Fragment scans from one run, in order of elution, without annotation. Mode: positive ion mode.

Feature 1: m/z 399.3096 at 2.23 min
399.308 = 100
382.299 = 2
381.348 = 1
381.307 = 4
353.323 = 1
346.328 = 1
339.272 = 4
339.241 = 2
339.209 = 1
321.223 = 1
317.163 = 2
310.311 = 1
299.181 = 1
299.161 = 2
298.191 = 2
291.217 = 1
280.211 = 1
279.215 = 11
209.200 = 1
199.073 = 3
174.984 = 1
59.063 = 1

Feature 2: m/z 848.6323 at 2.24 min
848.627 = 100
845.876 = 1
831.624 = 3
831.587 = 2
830.545 = 1
830.514 = 1
830.457 = 2
813.498 = 1
807.694 = 5
807.651 = 2
789.447 = 1
789.413 = 3
788.481 = 1
788.400 = 3
727.375 = 1
665.446 = 1
551.424 = 3
470.283 = 1
329.309 = 1
295.193 = 2
184.073 = 2
133.085 = 1

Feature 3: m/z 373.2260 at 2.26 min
356.293 = 20
356.279 = 6
356.118 = 6
356.101 = 10
355.215 = 11
355.201 = 6
338.299 = 7
338.279 = 33
332.286 = 7
332.189 = 5
315.162 = 16
295.193 = 100
284.279 = 4
271.941 = 4
269.130 = 4
264.239 = 35
263.233 = 12
246.229 = 20
245.219 = 8
175.149 = 5
121.098 = 5
59.066 = 7

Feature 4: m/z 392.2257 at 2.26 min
392.227 = 16
375.317 = 2
357.310 = 2
351.235 = 1
351.197 = 26
332.280 = 1
328.182 = 1
310.170 = 100
308.156 = 6
280.160 = 4
279.169 = 1
252.085 = 1
250.203 = 1
236.141 = 2
234.204 = 2
205.083 = 1
168.039 = 2
167.035 = 4
150.027 = 13
149.023 = 21
123.117 = 1
113.128 = 1

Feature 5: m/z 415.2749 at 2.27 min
415.279 = 23
397.313 = 2
355.250 = 6
355.215 = 18
313.207 = 2
295.194 = 100

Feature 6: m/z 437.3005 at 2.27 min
437.300 = 77
419.253 = 1
396.290 = 2
396.238 = 5
396.214 = 1
395.201 = 1
378.195 = 2
377.315 = 2
377.244 = 1
377.195 = 87
377.129 = 9
355.257 = 1
355.213 = 13
336.222 = 10
313.201 = 1
295.193 = 100
294.315 = 2
261.046 = 3
217.054 = 1
59.062 = 1

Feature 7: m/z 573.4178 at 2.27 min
573.415 = 100
537.105 = 1
513.228 = 1
513.120 = 2
513.088 = 1
479.318 = 1
471.194 = 1
453.185 = 14
426.330 = 2
317.181 = 2
295.180 = 1
261.045 = 2
217.055 = 1
59.065 = 1

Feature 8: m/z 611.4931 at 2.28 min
593.359 = 2
551.433 = 100
355.213 = 6
295.193 = 82

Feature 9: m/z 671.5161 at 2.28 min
654.477 = 2
612.311 = 1
611.459 = 36
569.459 = 1
551.434 = 100
415.277 = 2
393.295 = 1
355.215 = 7
354.222 = 1
295.193 = 53
294.265 = 1
281.176 = 2

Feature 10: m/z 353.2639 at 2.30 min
353.264 = 100
336.311 = 7
336.191 = 2
335.286 = 6
335.253 = 5
321.285 = 1
321.252 = 5
295.190 = 25
295.100 = 2
294.179 = 2
293.190 = 3
263.277 = 2
210.126 = 1
181.083 = 2
139.082 = 3
135.116 = 1
127.082 = 1
85.041 = 1
81.069 = 1
75.102 = 3
74.099 = 5
59.062 = 3

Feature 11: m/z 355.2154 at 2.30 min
355.219 = 15
337.261 = 1
313.203 = 1
296.200 = 3
295.195 = 100
263.238 = 2
245.226 = 1
149.023 = 2

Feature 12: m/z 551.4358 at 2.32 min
551.431 = 100
519.369 = 1
491.316 = 2
491.292 = 5
491.251 = 3
491.183 = 1
469.289 = 8
447.185 = 2
386.318 = 1
343.238 = 1
295.196 = 71
280.164 = 4
279.178 = 1
279.162 = 3
251.174 = 4
238.170 = 3
205.084 = 1
150.024 = 1
149.027 = 1
149.019 = 1

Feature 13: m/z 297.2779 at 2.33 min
297.276 = 7
280.163 = 39
279.226 = 1
265.231 = 1
237.117 = 1
206.089 = 25
205.084 = 11
150.025 = 100
149.022 = 96
122.032 = 3
121.029 = 4
94.040 = 1
57.074 = 2

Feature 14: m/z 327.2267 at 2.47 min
327.225 = 100
310.313 = 2
310.280 = 1
310.185 = 1
309.254 = 1
286.172 = 1
251.045 = 2
250.997 = 3
233.032 = 1
229.108 = 1
226.149 = 1
215.019 = 3
174.991 = 2
168.054 = 1
153.070 = 1
152.064 = 2
151.150 = 1
137.130 = 1
98.985 = 2
77.042 = 1
62.063 = 1
59.065 = 1

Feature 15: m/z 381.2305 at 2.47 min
381.231 = 18
363.310 = 6
363.282 = 1
340.187 = 2
339.215 = 1
322.219 = 4
321.211 = 100
319.192 = 2
289.253 = 3
271.244 = 3
252.048 = 2
251.056 = 2
163.143 = 1
103.133 = 3
102.129 = 7

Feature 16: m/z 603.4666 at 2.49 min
603.462 = 100
586.384 = 8
568.402 = 4
568.370 = 5
550.404 = 2
543.326 = 1
543.262 = 2
543.230 = 3
542.242 = 4
542.226 = 1
462.338 = 2
456.336 = 2
440.348 = 3
365.269 = 2
325.271 = 1
325.236 = 2
321.210 = 89
301.147 = 3
240.129 = 2
239.127 = 4
165.098 = 1
123.079 = 1

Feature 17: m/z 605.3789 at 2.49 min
588.437 = 2
587.494 = 2
561.239 = 1
561.221 = 3
545.199 = 8
544.195 = 20
327.306 = 4
327.227 = 100
326.296 = 2
323.213 = 7
322.220 = 6
321.218 = 5
303.204 = 2
301.143 = 67
205.086 = 1

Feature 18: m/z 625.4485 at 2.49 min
625.447 = 100
607.373 = 2
589.526 = 2
582.341 = 1
582.318 = 1
565.342 = 3
565.297 = 2
484.356 = 3
467.229 = 1
462.254 = 2
440.346 = 3
347.301 = 2
347.279 = 1
347.229 = 2
343.206 = 3
328.997 = 1
321.177 = 2
59.065 = 2

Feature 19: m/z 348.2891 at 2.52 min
348.291 = 24
331.284 = 53
313.273 = 100
257.247 = 5
239.236 = 21
221.227 = 1
137.132 = 1
123.115 = 2
109.101 = 2
95.086 = 3
85.102 = 2
83.086 = 1
81.071 = 2
71.086 = 2
57.072 = 3

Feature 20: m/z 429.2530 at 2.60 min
429.252 = 100
412.355 = 1
412.186 = 2
383.327 = 1
369.229 = 15
351.217 = 1
295.195 = 96
59.065 = 3

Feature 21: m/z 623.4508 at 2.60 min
623.451 = 100
615.444 = 4
614.939 = 12
606.400 = 1
563.375 = 1
563.344 = 1
563.224 = 3
503.188 = 1
494.297 = 1
482.359 = 4
482.345 = 2
345.195 = 1
328.087 = 2
327.078 = 2
313.304 = 1
293.212 = 2
293.183 = 1
221.135 = 1
199.120 = 1
177.115 = 2
133.084 = 2
89.060 = 2

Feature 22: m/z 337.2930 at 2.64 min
337.292 = 100
319.285 = 1
279.094 = 2
263.256 = 1
216.952 = 1
99.063 = 1
59.063 = 60

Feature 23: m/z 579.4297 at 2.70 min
579.426 = 22
570.913 = 4
301.140 = 100
177.112 = 1

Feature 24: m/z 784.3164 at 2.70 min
784.309 = 19
767.550 = 38
767.293 = 100
766.456 = 5
724.099 = 7
722.282 = 5
689.247 = 12
649.236 = 7
649.204 = 11
643.453 = 11
599.500 = 9
354.260 = 4
309.276 = 71
184.075 = 5
133.083 = 3

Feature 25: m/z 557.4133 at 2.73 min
557.420 = 100
555.639 = 1
549.403 = 6
548.901 = 16
540.407 = 3
451.210 = 1
436.775 = 1
428.259 = 2
372.233 = 3
371.228 = 3
357.327 = 1
353.220 = 1
309.196 = 1
301.132 = 1
279.090 = 2
265.162 = 1
221.137 = 2
177.111 = 3
155.099 = 1
133.085 = 5
89.060 = 3
59.062 = 2

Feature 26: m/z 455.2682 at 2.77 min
455.268 = 91
438.377 = 1
437.370 = 3
414.277 = 8
397.362 = 1
395.243 = 18
395.106 = 2
321.210 = 100
315.162 = 1
102.126 = 1
59.063 = 3

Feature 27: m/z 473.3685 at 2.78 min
455.315 = 7
438.390 = 7
430.307 = 6
429.281 = 13
424.345 = 26
424.125 = 19
413.270 = 100
413.219 = 73
406.340 = 25
405.344 = 25
400.320 = 50
399.212 = 31
392.332 = 6
315.219 = 42
308.975 = 17
301.137 = 22
295.182 = 5
153.019 = 12
151.112 = 4
88.113 = 60
59.063 = 83
57.072 = 5

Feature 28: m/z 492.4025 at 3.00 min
483.848 = 2
475.378 = 2
475.303 = 100
475.184 = 2
474.345 = 8
473.785 = 2
457.351 = 5
436.230 = 2
419.239 = 46
418.299 = 3
411.317 = 6
411.096 = 5
397.083 = 4
363.175 = 57
338.340 = 5
320.331 = 13
307.110 = 22
251.047 = 11
250.059 = 3
248.160 = 2
102.127 = 23
88.111 = 2

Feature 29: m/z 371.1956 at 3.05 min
371.195 = 100
354.355 = 4
354.328 = 4
354.266 = 3
353.327 = 6
353.302 = 12
336.290 = 4
326.329 = 71
326.294 = 3
325.326 = 19
321.283 = 12
268.980 = 4
268.970 = 8
267.001 = 12
195.216 = 2
147.063 = 2
129.054 = 18
111.048 = 2
101.061 = 4
88.113 = 16
71.088 = 6
59.062 = 78

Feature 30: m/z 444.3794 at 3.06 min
444.379 = 100
427.384 = 3
427.355 = 7
427.323 = 3
426.326 = 4
412.309 = 2
409.385 = 2
409.326 = 2
399.237 = 2
395.330 = 5
395.304 = 4
381.308 = 3
377.345 = 6
363.319 = 2
363.278 = 3
345.278 = 5
329.299 = 6
310.220 = 12
309.207 = 2
185.121 = 2
185.111 = 3
59.063 = 30

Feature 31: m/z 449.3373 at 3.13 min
449.336 = 100
432.314 = 1
431.389 = 2
431.346 = 1
431.294 = 1
408.287 = 1
389.260 = 24
375.241 = 2
367.281 = 84
366.162 = 1
366.114 = 1
315.228 = 6
307.246 = 1
171.148 = 2
104.992 = 7
59.062 = 34

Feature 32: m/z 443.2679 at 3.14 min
443.270 = 48
426.404 = 2
426.376 = 1
425.372 = 27
401.294 = 1
383.251 = 29
378.373 = 3
376.322 = 1
327.227 = 1
324.245 = 1
324.226 = 2
323.226 = 100
322.325 = 1
322.308 = 2
309.211 = 46
256.264 = 8
123.117 = 3

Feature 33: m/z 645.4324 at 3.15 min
645.438 = 36
610.438 = 3
585.394 = 1
525.266 = 1
482.395 = 1
454.369 = 2
367.281 = 15
301.141 = 100
301.079 = 2

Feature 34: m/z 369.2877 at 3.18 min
369.289 = 100
324.326 = 23

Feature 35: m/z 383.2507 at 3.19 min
383.254 = 51
365.316 = 3
351.302 = 1
324.224 = 3
323.225 = 100
301.136 = 8

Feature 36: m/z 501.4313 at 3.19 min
501.435 = 100
484.365 = 4
483.324 = 1
466.392 = 10
446.243 = 3
443.273 = 11
441.344 = 12
441.303 = 8
441.274 = 6
441.218 = 12
441.197 = 1
441.171 = 1
383.281 = 3
383.239 = 6
381.270 = 9
381.174 = 11
358.297 = 1
323.224 = 32
309.212 = 10
255.117 = 1
111.086 = 1
59.063 = 11

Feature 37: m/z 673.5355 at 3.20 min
673.535 = 82
638.479 = 2
638.454 = 1
613.502 = 6
484.377 = 1
400.239 = 1
399.241 = 1
389.264 = 6
367.280 = 21
329.243 = 100
315.230 = 1

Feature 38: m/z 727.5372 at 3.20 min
727.541 = 12
668.526 = 1
667.518 = 100
607.495 = 14
443.266 = 18
383.249 = 6
323.228 = 9
309.210 = 12

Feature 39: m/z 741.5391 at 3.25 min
741.538 = 100
724.528 = 12
724.483 = 2
724.450 = 2
705.465 = 2
683.523 = 2
683.390 = 2
682.497 = 2
682.414 = 4
681.529 = 19
681.428 = 5
626.524 = 4
607.448 = 1
600.459 = 2
558.419 = 3
463.423 = 5
463.335 = 2
457.278 = 4
414.272 = 2
413.261 = 3
397.290 = 12
323.228 = 4

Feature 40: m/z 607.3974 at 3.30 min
607.392 = 100
572.429 = 1
563.246 = 2
549.343 = 2
549.290 = 1
547.459 = 1
547.339 = 2
547.235 = 4
547.167 = 1
477.313 = 1
461.345 = 2
443.194 = 1
400.317 = 1
393.310 = 1
393.287 = 1
334.187 = 1
329.244 = 16
329.156 = 2
323.225 = 8
301.141 = 24
237.121 = 1
59.064 = 1

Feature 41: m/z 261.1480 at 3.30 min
226.193 = 6
201.059 = 6
201.027 = 6
160.042 = 19
159.037 = 33
159.001 = 12
158.007 = 5
141.004 = 27
140.001 = 42
107.072 = 7
99.984 = 13
99.976 = 15
98.976 = 100
97.992 = 9
59.064 = 5
54.988 = 5

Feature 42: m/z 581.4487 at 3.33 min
581.450 = 100
521.156 = 2
496.337 = 3
465.248 = 1
440.353 = 2
413.281 = 1
399.276 = 1
399.239 = 9
303.145 = 17
302.142 = 19
301.140 = 14
231.070 = 2
191.154 = 3
59.070 = 2
59.064 = 8

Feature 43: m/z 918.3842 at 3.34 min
918.385 = 27
901.359 = 100
823.311 = 2
807.324 = 24
783.297 = 3
783.261 = 1
767.293 = 7
689.261 = 1
649.209 = 1

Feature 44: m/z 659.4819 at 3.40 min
659.482 = 100
657.357 = 1
652.425 = 1
651.462 = 3
650.968 = 13
624.472 = 2
624.443 = 1
599.305 = 1
524.821 = 1
397.244 = 1
385.370 = 1
355.789 = 1
353.221 = 1
341.341 = 2
309.191 = 1
301.137 = 1
265.165 = 1
221.137 = 1
177.111 = 3
133.085 = 4
117.093 = 1
89.061 = 3

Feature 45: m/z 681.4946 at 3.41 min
681.496 = 100
679.343 = 2
673.487 = 4
673.456 = 1
672.978 = 10
664.473 = 1
663.440 = 1
646.487 = 1
621.423 = 1
621.367 = 2
608.371 = 1
566.542 = 2
546.836 = 1
385.371 = 1
353.224 = 1
341.343 = 1
309.188 = 1
221.137 = 2
177.111 = 3
161.120 = 1
133.083 = 3
89.061 = 1

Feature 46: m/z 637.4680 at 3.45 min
637.464 = 100
635.414 = 1
629.456 = 6
628.952 = 13
620.439 = 1
577.362 = 1
502.811 = 1
385.366 = 1
359.366 = 1
353.218 = 1
341.344 = 2
309.190 = 1
265.164 = 1
243.152 = 1
221.137 = 1
177.112 = 3
133.086 = 4
117.090 = 1
89.060 = 2

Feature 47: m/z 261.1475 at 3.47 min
220.092 = 26
201.092 = 12
201.067 = 25
200.020 = 6
184.106 = 4
160.041 = 15
160.000 = 15
159.033 = 40
159.000 = 4
158.991 = 26
142.086 = 17
142.050 = 3
141.005 = 36
140.969 = 14
140.001 = 49
100.036 = 12
99.979 = 35
98.974 = 100
88.114 = 11
54.991 = 2

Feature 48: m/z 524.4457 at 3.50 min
524.452 = 100
507.426 = 47
507.361 = 3
507.243 = 3
506.412 = 3
506.287 = 2
489.420 = 4
488.456 = 2
464.280 = 10
463.388 = 2
462.348 = 1
413.263 = 2
385.335 = 5
382.294 = 1
366.273 = 2
313.306 = 3
283.165 = 5
191.108 = 2
177.117 = 3
133.093 = 4
89.060 = 2
59.062 = 2

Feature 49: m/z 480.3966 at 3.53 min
463.398 = 100
463.340 = 4
462.444 = 2
462.414 = 3
462.308 = 2
462.250 = 8
445.360 = 7
439.315 = 8
427.360 = 2
392.290 = 3
391.291 = 3
357.340 = 3
239.148 = 5
177.113 = 3
167.991 = 15
149.024 = 3
133.083 = 5
90.118 = 2
90.094 = 2
89.116 = 20
89.062 = 5
88.113 = 54

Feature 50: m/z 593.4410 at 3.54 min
593.439 = 100
591.551 = 1
591.356 = 1
585.430 = 8
584.929 = 17
576.409 = 1
533.318 = 1
459.296 = 1
458.789 = 2
450.276 = 1
397.242 = 1
385.368 = 1
355.792 = 1
341.338 = 1
309.186 = 1
265.164 = 1
243.151 = 1
221.138 = 2
199.124 = 1
177.111 = 4
133.085 = 5
89.061 = 3

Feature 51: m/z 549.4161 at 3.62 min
549.414 = 100
547.345 = 2
541.402 = 12
540.897 = 33
532.399 = 3
489.270 = 3
489.243 = 7
414.767 = 3
406.258 = 2
406.234 = 1
377.148 = 2
353.222 = 2
341.343 = 2
317.111 = 5
265.165 = 2
243.156 = 2
221.132 = 3
204.977 = 2
177.110 = 5
133.083 = 6
89.060 = 5
71.086 = 2

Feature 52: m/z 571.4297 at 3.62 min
571.427 = 100
563.424 = 3
562.914 = 20
553.378 = 1
546.353 = 1
539.437 = 1
503.301 = 3
436.768 = 3
428.266 = 3
413.263 = 8
385.362 = 2
377.802 = 1
341.336 = 1
333.778 = 1
309.188 = 4
293.169 = 2
199.125 = 1
177.111 = 5
155.097 = 1
133.085 = 7
124.081 = 1
89.060 = 4

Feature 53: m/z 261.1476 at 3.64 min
226.141 = 5
201.086 = 38
201.065 = 19
201.032 = 14
201.023 = 24
180.986 = 14
160.034 = 25
160.003 = 19
159.035 = 50
158.992 = 21
149.021 = 16
148.077 = 12
141.004 = 40
140.005 = 38
99.979 = 45
98.975 = 100
59.065 = 3

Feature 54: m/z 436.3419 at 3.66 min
436.341 = 100
419.376 = 28
419.325 = 2
401.359 = 2
401.332 = 3
401.230 = 2
395.101 = 2
391.285 = 42
385.345 = 1
383.332 = 3
377.140 = 2
377.124 = 4
344.290 = 1
279.160 = 6
261.148 = 3
261.043 = 2
195.122 = 3
167.034 = 6
149.024 = 39
113.131 = 2
89.060 = 1
71.087 = 1

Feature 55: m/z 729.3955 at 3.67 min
729.392 = 100
713.523 = 1
712.582 = 2
712.369 = 7
712.353 = 2
694.431 = 1
593.266 = 1
534.714 = 1
451.469 = 1
451.334 = 3
451.301 = 1
392.289 = 1
339.290 = 2
339.188 = 1
184.067 = 1
59.063 = 3

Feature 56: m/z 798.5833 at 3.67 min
780.521 = 5
762.518 = 2
657.519 = 2
639.485 = 1
413.270 = 1
408.340 = 1
408.309 = 3
398.300 = 1
397.289 = 2
391.284 = 100
279.158 = 8
261.148 = 4
184.072 = 1
167.033 = 6
149.022 = 18
113.133 = 2

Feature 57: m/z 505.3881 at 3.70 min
505.388 = 100
503.326 = 2
497.376 = 15
496.875 = 46
488.359 = 4
470.358 = 3
459.288 = 2
441.261 = 1
432.379 = 2
392.281 = 2
385.362 = 2
370.737 = 2
362.220 = 8
243.150 = 1
221.135 = 4
199.132 = 1
199.121 = 2
177.113 = 8
149.026 = 1
133.084 = 9
89.060 = 6
59.063 = 1

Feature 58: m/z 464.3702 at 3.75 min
464.373 = 58
447.352 = 1
447.288 = 1
429.377 = 1
429.240 = 1
423.323 = 100
391.271 = 1
171.137 = 1
88.114 = 1
74.098 = 21

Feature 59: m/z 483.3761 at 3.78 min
483.373 = 100
475.366 = 10
474.860 = 51
466.363 = 2
466.341 = 5
465.381 = 2
459.284 = 3
442.324 = 4
423.326 = 12
423.274 = 4
415.261 = 2
371.237 = 2
349.235 = 9
340.207 = 11
283.182 = 2
265.157 = 2
243.154 = 2
221.139 = 5
177.109 = 5
133.085 = 10
89.059 = 6
59.063 = 3

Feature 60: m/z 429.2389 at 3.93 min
429.240 = 100
412.361 = 6
412.176 = 1
411.361 = 1
394.372 = 6
394.241 = 1
383.326 = 1
376.369 = 1
320.303 = 1
88.114 = 1
59.063 = 8

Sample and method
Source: Mus musculus
This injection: genotype: wild type; treatment: adipocyte conditioned medium, BSA; method: QTOF positive mode; material: macrophages
Project: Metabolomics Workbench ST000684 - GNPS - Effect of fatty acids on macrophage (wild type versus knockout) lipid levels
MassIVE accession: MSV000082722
